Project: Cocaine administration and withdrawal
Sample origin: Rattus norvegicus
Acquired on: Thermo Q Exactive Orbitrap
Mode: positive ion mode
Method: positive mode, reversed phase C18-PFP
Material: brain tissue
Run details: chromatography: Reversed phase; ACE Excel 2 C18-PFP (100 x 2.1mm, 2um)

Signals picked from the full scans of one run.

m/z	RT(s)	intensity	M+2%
359.0	152	3.4e5	-
359.9	152	2.0e5	-
191.2	152	1.4e5	-
447.9	152	1.3e5	-
169.2	152	6.6e6	-
186.1	152	2.1e6	-
168.3	152	1.4e6	-
336.8	152	1.1e6	7
335.8	152	3.9e5	-
364.1	152	1.5e5	-
358.1	152	1.4e5	-
447.0	152	1.4e5	-
352.8	152	7.3e5	6
573.8	152	2.0e5	-
572.9	152	1.7e5	-
374.9	152	1.5e5	6
574.9	152	1.5e5	-
167.3	152	1.2e5	-
261.2	153	2.5e5	-
185.1	153	5.3e6	-
368.8	153	1.9e6	5
385.6	153	2.8e5	7
390.9	153	1.9e5	26
444.7	153	1.3e5	-
202.0	154	9.2e5	-
368.1	154	6.6e5	-
201.3	154	2.9e5	-
401.8	155	8.7e5	-
194.2	155	1.3e5	-
567.0	156	3.0e5	-
190.1	156	2.5e5	-
357.0	156	2.4e5	7
717.3	156	2.3e5	-
956.2	156	1.5e5	-
402.9	157	1.7e5	-
400.1	157	1.4e5	-
717.5	157	2.8e5	-
235.2	157	5.1e5	4
569.0	157	3.2e5	8
344.2	158	4.5e5	3
96.1	158	3.1e5	-
627.8	159	2.2e5	-
834.8	159	1.5e5	16
195.9	159	1.5e5	-
302.3	160	1.8e5	-
563.9	160	1.7e5	11
449.8	161	2.0e5	-
200.1	161	4.0e7	29
362.0	161	2.7e6	-
398.7	161	1.1e6	-
364.1	161	9.0e5	-
400.7	161	6.8e5	-
398.0	161	1.4e5	-
367.9	161	1.3e5	-
699.0	163	2.9e5	-
96.2	163	3.0e5	-
559.5	163	1.6e5	-
525.5	164	1.6e6	-
669.8	164	2.2e5	-
438.1	164	1.7e5	-
656.6	164	3.7e6	-
874.8	164	5.2e5	6
502.9	164	2.7e5	-
670.1	165	1.7e5	-
245.2	165	2.0e5	7
539.1	166	3.7e5	6
740.0	167	4.8e5	-
739.5	167	2.0e5	-
388.2	168	4.9e5	4
808.7	168	4.3e5	-
96.0	168	3.0e5	-
727.3	168	1.6e5	-
652.2	168	1.3e5	-
970.2	168	1.1e6	-
166.1	168	2.7e5	-
679.3	168	2.2e5	-
698.6	168	1.8e5	-
673.5	168	1.4e5	-
510.0	169	6.1e5	-
673.0	169	2.7e5	-
190.1	169	2.3e5	-
679.8	169	1.3e5	-
852.9	170	1.2e5	-
377.2	170	3.8e6	3
717.5	170	1.5e5	-
506.0	171	2.1e5	-
860.7	171	2.0e5	-
592.6	172	1.4e6	-
789.6	172	6.4e5	-
674.8	172	2.5e5	-
236.0	172	1.9e5	-
570.8	172	1.5e5	-
95.6	172	1.4e5	-
506.6	172	5.5e5	-
793.0	172	5.0e5	-
675.8	172	1.8e5	22
474.2	172	1.7e5	-
667.5	172	1.4e5	-
793.4	172	5.7e5	-
634.9	172	5.0e5	-
